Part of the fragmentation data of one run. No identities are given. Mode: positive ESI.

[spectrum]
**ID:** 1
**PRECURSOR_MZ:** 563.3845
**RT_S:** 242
77.049/20 79.029/36
133.013/19 146.013/35
153.007/17 154.010/21
155.021/23 162.006/16
171.017/72 175.996/14
183.002/33 197.015/23
213.010/27 229.003/27
244.983/23 247.009/42
248.972/13 258.137/25
305.190/56 305.691/46
306.192/19 314.198/38
382.251/100 382.749/59
383.250/23 383.756/18
391.255/21 561.389/13

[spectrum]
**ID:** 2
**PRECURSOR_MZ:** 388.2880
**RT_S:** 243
93.043/6 121.019/5
137.013/12 139.008/5
141.025/4 153.008/15
155.024/40 156.023/5
157.018/32 171.018/100
172.018/15 173.014/36
175.028/7 191.021/5
251.151/7

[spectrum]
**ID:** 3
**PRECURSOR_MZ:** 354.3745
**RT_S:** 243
75.032/2 76.032/2
77.012/4 79.028/18
79.053/2 81.075/3
93.044/2 94.048/4
95.023/3 97.039/4
102.097/2 105.064/2
154.012/3 155.997/2
170.982/3 175.984/3
218.053/3 232.982/2
245.970/2 247.023/2
247.065/3 288.120/3
298.104/2 312.319/2
312.366/6 323.109/3
338.681/2 354.374/100

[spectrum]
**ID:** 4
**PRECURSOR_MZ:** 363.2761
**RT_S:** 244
75.034/4 93.043/8
121.019/5 137.014/10
153.008/17 155.024/40
157.003/16 171.018/100
172.019/9 173.011/5
251.153/6

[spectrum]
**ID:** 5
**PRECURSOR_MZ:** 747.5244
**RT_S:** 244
77.050/7 79.027/7
81.077/7 86.103/14
109.107/6 125.003/12
146.011/7 155.018/9
171.019/14 184.077/37
228.995/7 246.995/6
247.015/6 249.137/6
305.192/27 305.690/12
306.188/9 314.198/19
315.189/6 316.193/6
316.989/6 382.247/33
382.752/26 383.247/16
385.257/100 386.257/32
387.258/14 391.253/7

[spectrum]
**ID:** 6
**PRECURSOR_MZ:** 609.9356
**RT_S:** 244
77.065/54 81.075/54
84.087/43 86.104/91
91.061/66 119.004/40
125.004/62 131.005/45
155.022/53 162.012/44
163.021/73 171.017/54
174.115/46 184.076/77
197.018/44 197.123/40
213.165/61 233.068/43
233.171/39 247.018/56
254.967/100 274.993/50
313.195/47 367.181/52
604.018/45 607.352/48
607.422/48 609.928/68

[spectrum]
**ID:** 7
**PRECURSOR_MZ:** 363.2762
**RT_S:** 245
93.043/5 137.014/10
153.009/15 155.024/40
157.002/13 171.018/100
172.019/10 172.998/4
173.016/6 363.278/5

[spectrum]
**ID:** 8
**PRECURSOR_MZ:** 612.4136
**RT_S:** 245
86.103/12 95.090/5
125.006/11 139.080/6
146.009/5 155.022/8
157.019/7 171.021/11
184.074/10 186.130/7
190.963/6 191.111/6
195.004/7 212.990/6
229.007/5 256.982/7
274.995/9 275.990/5
282.282/8 307.141/8
313.190/6 447.286/6
601.415/5 609.336/20
609.908/10 610.341/15
610.442/7 612.414/100

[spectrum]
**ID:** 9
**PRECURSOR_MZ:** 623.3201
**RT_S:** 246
81.077/7 85.075/6
86.105/13 97.068/4
115.082/4 119.091/4
125.014/5 151.120/4
155.017/4 161.102/5
171.017/5 184.076/8
245.939/6 247.938/4
260.953/4 264.940/4
264.974/4 276.984/6
311.279/4 331.957/4
506.353/5 620.364/6
620.402/8 620.476/7
621.303/9 621.401/7
621.434/14 623.325/100

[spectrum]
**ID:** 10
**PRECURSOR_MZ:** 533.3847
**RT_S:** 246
81.078/13 107.091/8
131.057/6 171.017/24
179.001/6 194.999/13
195.999/15 197.016/91
198.014/19 199.011/17
210.995/12 213.010/89
214.011/19 214.987/17
215.006/17 217.003/10
229.005/100 230.004/11
231.019/26 232.012/8
233.002/23 247.015/86
248.015/15 249.011/17
309.144/6 421.264/7
531.367/12 533.384/18

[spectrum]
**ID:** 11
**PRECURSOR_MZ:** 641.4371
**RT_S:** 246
77.075/4 81.041/8
81.076/5 97.032/4
107.092/7 109.107/5
111.086/4 115.078/5
121.107/4 125.003/9
171.020/6 175.133/5
184.077/17 193.125/6
213.009/5 213.114/4
221.086/4 239.057/4
249.106/4 268.977/4
389.261/4 447.295/4
503.321/5 638.427/5
638.933/5 639.416/6
639.935/4 641.434/100

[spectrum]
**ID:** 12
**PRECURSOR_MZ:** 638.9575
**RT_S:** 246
79.062/33 81.076/46
83.055/56 86.104/95
89.065/37 95.092/53
97.035/47 105.077/32
109.107/53 135.123/38
161.010/30 171.016/45
184.079/100 197.018/48
215.007/36 217.040/32
247.010/35 274.987/30
275.097/41 371.214/30
389.251/60 534.080/34
561.371/34 621.413/36
635.367/43 636.353/36
637.352/51 638.959/45

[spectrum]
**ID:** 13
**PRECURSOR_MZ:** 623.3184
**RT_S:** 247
77.066/11 79.061/9
81.078/24 85.106/7
86.103/24 91.061/7
93.057/5 93.075/11
95.094/14 109.109/7
110.111/5 125.004/15
155.028/6 171.019/15
184.076/25 191.110/7
215.111/6 240.187/6
246.987/7 247.036/5
258.972/6 262.991/8
331.964/7 495.234/7
620.369/6 621.311/10
621.416/6 623.322/100

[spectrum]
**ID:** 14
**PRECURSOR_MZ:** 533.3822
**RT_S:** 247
155.023/5 171.020/18
179.006/6 194.998/7
197.015/68 198.018/14
199.007/12 202.067/5
210.992/12 213.010/72
214.010/31 214.990/15
215.022/16 217.003/9
218.003/6 229.004/68
230.006/16 230.992/8
231.021/31 232.018/9
233.001/14 235.001/6
247.015/100 248.017/11
249.010/14 309.139/13
531.371/12 533.381/24

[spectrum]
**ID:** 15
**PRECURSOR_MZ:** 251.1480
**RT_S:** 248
75.032/9 79.030/10
93.042/11 102.975/10
116.986/24 124.003/11
125.001/14 125.014/15
132.986/11 136.993/13
137.015/17 140.008/19
148.964/13 153.007/13
155.005/11 155.024/62
156.020/11 156.988/11
157.005/25 171.018/100
172.018/24 172.071/15
173.003/11 186.993/10
215.012/13 227.973/10
235.991/10 243.963/12

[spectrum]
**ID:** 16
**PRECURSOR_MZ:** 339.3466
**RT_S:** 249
79.060/42 81.076/38
83.055/8 83.093/100
86.067/15 93.077/21
95.091/45 97.072/36
97.109/30 100.083/18
100.122/8 109.107/21
111.087/13 121.107/21
128.114/17 135.120/19
139.113/9 142.132/11
149.142/19 203.034/9
213.013/10 227.026/8
247.018/12 247.247/9
282.282/10 296.154/8
321.326/10 339.345/20

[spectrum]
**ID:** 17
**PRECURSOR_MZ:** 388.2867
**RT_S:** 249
75.034/7 77.048/4
93.043/7 121.019/4
123.014/4 137.013/11
139.008/12 139.028/5
141.025/6 153.008/12
155.023/40 157.019/48
158.020/5 159.032/5
171.018/100 172.018/12
173.014/50 174.014/6
175.028/12 189.028/5
191.023/10

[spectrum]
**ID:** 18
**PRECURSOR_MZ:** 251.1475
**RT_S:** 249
93.043/16 112.975/10
116.977/39 117.004/12
118.974/9 121.018/11
122.981/13 124.001/22
125.017/14 128.009/15
131.010/12 134.999/10
138.013/10 140.005/10
140.993/12 155.022/34
157.000/15 157.020/15
157.988/9 158.015/14
171.019/100 172.022/11
172.988/8 173.011/10
173.034/9 189.024/9
199.060/8 236.961/9

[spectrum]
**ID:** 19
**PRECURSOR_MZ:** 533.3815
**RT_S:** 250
81.077/13 155.023/9
171.018/22 173.069/5
195.001/16 197.016/87
198.015/25 199.010/12
211.052/5 212.002/5
213.009/74 214.010/23
214.986/16 215.024/6
215.989/6 217.002/6
228.978/6 229.004/73
230.003/18 231.018/45
232.014/8 233.002/22
247.014/100 248.016/27
249.010/10 309.136/7
531.379/7 533.378/23

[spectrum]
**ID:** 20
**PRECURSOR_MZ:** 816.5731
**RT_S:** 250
86.104/22 125.006/10
184.078/100 185.078/5
816.580/4

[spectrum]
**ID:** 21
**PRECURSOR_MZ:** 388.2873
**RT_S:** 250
93.043/13 121.019/4
137.014/13 139.009/15
141.026/5 153.009/19
155.023/40 156.026/8
157.019/51 158.018/6
159.034/5 171.018/100
172.018/13 173.014/55
174.015/6 175.029/14
189.029/5 191.024/11
251.151/5 253.146/6

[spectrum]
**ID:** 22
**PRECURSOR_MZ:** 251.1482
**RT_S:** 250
75.033/18 93.042/13
93.962/7 102.976/11
104.985/7 116.988/17
123.985/8 130.992/9
131.008/20 132.008/7
133.013/22 133.982/7
134.967/7 134.996/9
144.000/17 155.025/44
156.035/21 156.923/7
157.002/14 159.017/9
171.018/100 172.015/11
172.982/7 173.002/12
173.069/7 174.992/8
202.968/9 245.964/9

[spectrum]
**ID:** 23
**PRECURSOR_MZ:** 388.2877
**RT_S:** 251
75.033/5 77.049/5
93.043/9 123.014/5
137.013/10 139.009/10
141.025/7 153.007/11
155.024/35 157.019/53
158.020/6 159.021/5
159.033/5 171.018/100
172.018/12 173.015/56
175.029/11 191.024/12
251.150/5 253.149/7
363.275/5

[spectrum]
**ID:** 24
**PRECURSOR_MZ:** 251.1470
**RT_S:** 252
94.073/5 107.004/5
116.976/25 118.982/10
123.996/6 126.988/6
130.979/6 137.014/6
138.014/6 138.993/8
140.989/6 148.966/6
153.009/14 154.989/7
155.024/40 156.022/14
157.002/11 157.024/6
158.013/7 171.019/100
172.020/13 173.013/12
181.002/5 184.960/8
189.027/9 194.102/6
198.156/6 213.978/5

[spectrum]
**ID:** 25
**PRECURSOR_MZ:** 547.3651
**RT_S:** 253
95.025/8 95.092/7
153.007/13 171.016/25
179.008/12 195.003/8
197.015/100 198.016/13
199.000/17 210.996/11
213.010/95 214.012/13
215.005/29 215.022/19
216.995/7 229.004/88
230.005/7 231.019/30
233.002/19 234.997/9
247.016/74 248.017/20
249.013/16 298.349/19
309.138/11 357.223/8
545.306/9 545.380/11

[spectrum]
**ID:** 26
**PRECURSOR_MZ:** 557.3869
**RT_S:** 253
91.064/33 95.091/16
97.106/18 184.077/16
194.999/15 197.017/64
198.010/15 198.997/37
213.011/84 214.012/16
214.988/26 217.007/18
223.063/34 225.045/77
226.052/16 229.005/47
231.018/36 233.000/58
247.014/100 248.016/18
285.015/25 299.061/31
355.071/23 367.264/84
368.261/24 517.397/36
554.387/17 555.393/35

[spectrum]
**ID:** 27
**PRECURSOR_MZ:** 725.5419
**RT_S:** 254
137.013/8 153.007/13
155.024/35 157.020/4
171.018/100 172.018/11
173.015/9 189.028/4
251.152/17 267.148/4
363.275/34 364.279/8
517.388/4

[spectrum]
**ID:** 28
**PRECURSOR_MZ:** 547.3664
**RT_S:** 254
81.080/7 155.024/11
171.018/24 185.104/9
195.000/13 197.015/71
198.012/14 199.014/10
210.995/12 213.010/75
214.008/15 214.997/6
215.028/16 229.005/75
230.002/18 231.020/28
233.002/20 247.014/100
248.017/12 249.012/10
298.351/9 309.136/11
310.143/7 529.359/6
544.324/6 545.322/6
545.359/13 545.412/7

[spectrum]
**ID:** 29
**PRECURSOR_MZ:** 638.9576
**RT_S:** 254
81.078/88 83.093/71
85.108/40 86.103/55
95.092/32 105.076/59
123.087/42 139.083/36
148.076/38 155.017/51
171.015/32 175.134/39
184.077/74 231.004/77
234.992/32 254.966/39
313.207/31 313.284/33
337.287/73 339.285/41
341.116/36 396.298/40
635.354/45 635.443/100
636.355/79 636.463/50
637.365/47 637.442/56

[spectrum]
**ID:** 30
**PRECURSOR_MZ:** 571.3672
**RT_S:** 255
95.094/10 97.108/4
109.109/5 115.082/5
117.075/5 137.073/5
157.009/7 171.014/8
173.011/5 193.078/4
197.013/8 213.005/7
215.001/7 215.026/4
229.006/6 231.020/5
233.016/5 234.997/8
240.955/5 247.016/8
249.011/8 257.128/5
274.979/4 390.243/6
536.486/4 568.334/7
569.348/14 571.363/100

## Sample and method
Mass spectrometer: impact
This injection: method: aqueous extract, LC-MS positive; run type: blank
Project: Leishmania major ear infection Apr 2017
Tags: cutaneous leishmaniasis, ear
Accession: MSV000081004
